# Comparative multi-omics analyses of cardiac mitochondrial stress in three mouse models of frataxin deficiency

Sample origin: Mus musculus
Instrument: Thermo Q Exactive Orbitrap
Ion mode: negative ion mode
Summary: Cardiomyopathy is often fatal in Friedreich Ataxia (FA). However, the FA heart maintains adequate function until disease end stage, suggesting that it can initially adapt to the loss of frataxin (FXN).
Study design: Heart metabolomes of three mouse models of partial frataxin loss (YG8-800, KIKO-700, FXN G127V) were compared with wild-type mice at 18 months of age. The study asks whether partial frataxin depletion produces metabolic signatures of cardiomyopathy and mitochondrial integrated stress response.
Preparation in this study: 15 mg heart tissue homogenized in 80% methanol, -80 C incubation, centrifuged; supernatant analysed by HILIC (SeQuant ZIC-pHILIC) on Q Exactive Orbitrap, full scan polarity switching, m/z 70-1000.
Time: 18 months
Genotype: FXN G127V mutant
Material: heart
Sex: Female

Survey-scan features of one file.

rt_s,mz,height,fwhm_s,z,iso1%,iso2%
161,209.045,1.3e4,9,-,-,-
162,154.026,4.5e4,82,-,-,-
162,151.021,1.5e4,39,-,-,-
162,122.061,1.4e4,9,-,-,-
162,204.970,1.3e4,14,-,-,-
163,225.113,4.6e4,11,-,-,-
163,183.004,3.1e4,8,-,-,-
163,128.040,2.0e4,21,-,-,-
163,112.048,1.9e4,107,-,-,-
163,288.091,1.4e4,5,-,-,-
163,132.057,1.3e4,13,-,-,-
165,271.985,2.4e4,8,-,-,-
165,184.938,2.3e4,170,-,-,-
165,497.167,1.9e4,12,-,-,-
165,202.091,1.8e4,8,-,-,-
165,215.165,1.5e4,8,-,-,-
165,159.041,1.5e4,119,-,-,-
165,150.886,1.4e4,33,-,-,-
166,202.055,1.4e4,9,-,-,-
167,271.086,2.0e4,9,-,-,-
167,179.902,1.4e4,35,-,-,-
167,166.994,1.3e4,16,-,-,-
169,214.988,4.5e4,8,-,-,-
169,139.023,3.5e4,15,-,-,-
169,141.092,3.3e4,20,-,-,-
169,242.007,3.3e4,8,-,-,-
169,225.017,2.0e4,5,-,-,-
169,246.057,1.6e4,39,-,-,-
169,147.946,1.6e4,29,-,-,-
169,212.056,1.3e4,29,-,-,-
170,257.176,6.2e4,18,-,-,-
170,132.868,1.5e4,11,-,-,-
170,107.956,1.3e4,33,-,-,-
171,145.999,1.7e4,84,-,-,-
171,151.008,1.5e4,22,-,-,-
171,217.035,1.5e4,36,-,-,-
173,236.096,3.1e4,7,-,-,-
173,253.051,1.7e4,8,-,-,-
173,106.041,1.5e4,36,-,-,-
173,171.077,1.3e4,46,-,-,-
174,200.129,4.8e4,8,-,-,-
174,256.101,1.5e4,5,-,-,-
174,167.021,1.3e4,13,-,-,-
175,187.097,7.8e4,9,-,-,-
175,144.992,4.4e4,8,-,-,-
175,128.040,2.1e4,11,-,-,-
175,177.048,2.0e4,9,-,-,-
175,170.082,2.0e4,298,-,-,-
175,169.834,1.6e4,25,-,-,-
175,203.002,1.5e4,5,-,-,-
175,119.039,1.3e4,20,-,-,-
175,160.999,1.3e4,24,-,-,-
177,190.108,9.4e4,5,-,-,-
177,241.072,8.5e4,17,-,-,-
177,225.113,7.9e4,7,-,-,-
177,229.144,6.7e4,7,-,-,-
177,330.057,3.2e4,5,-,-,-
177,234.064,2.8e4,5,-,-,-
177,255.160,2.6e4,9,-,-,-
177,232.082,2.5e4,21,-,-,-
177,199.097,1.8e4,114,-,-,-
177,125.044,1.6e4,159,-,-,-
177,198.113,1.4e4,8,-,-,-
177,208.054,1.3e4,12,-,-,-
177,276.109,1.2e4,9,-,-,-
178,185.028,1.1e5,8,-,-,-
178,188.039,6.1e4,4,-,-,-
178,169.087,5.3e4,15,-,-,-
178,187.134,4.1e4,8,-,-,-
178,183.102,3.9e4,8,-,-,-
178,186.113,3.6e4,5,-,-,-
178,227.129,2.5e4,8,-,-,-
178,211.097,2.0e4,20,-,-,-
179,145.087,1.2e5,7,-,-,-
179,175.097,3.5e4,7,-,-,-
179,369.228,3.0e4,5,-,-,-
179,333.207,2.0e4,7,-,-,-
179,157.014,1.5e4,24,-,-,-
181,207.012,1.2e5,11,-,-,-
181,211.134,6.2e4,11,-,-,-
181,177.048,1.9e4,13,-,-,-
181,199.072,1.7e4,104,-,-,-
181,199.061,1.6e4,45,-,-,-
181,166.062,1.3e4,38,-,-,-
182,181.009,4.5e4,157,-,-,-
182,232.065,3.3e4,12,-,-,-
183,205.071,1.3e4,20,-,-,-
185,109.009,1.5e4,16,-,-,-
186,356.103,4.6e4,29,-,-,-
186,109.001,4.3e4,55,-,-,-
186,112.981,2.4e4,7,-,-,-
186,122.036,1.3e4,26,-,-,-
187,222.937,1.8e4,146,-,-,-
187,246.981,1.6e4,26,-,-,-
187,237.098,1.4e4,43,-,-,-
187,117.075,1.4e4,25,-,-,-
187,147.946,1.3e4,15,-,-,-
187,74.962,1.3e4,12,-,-,-
189,128.040,2.0e4,26,-,-,-
189,119.025,1.9e4,137,-,-,-
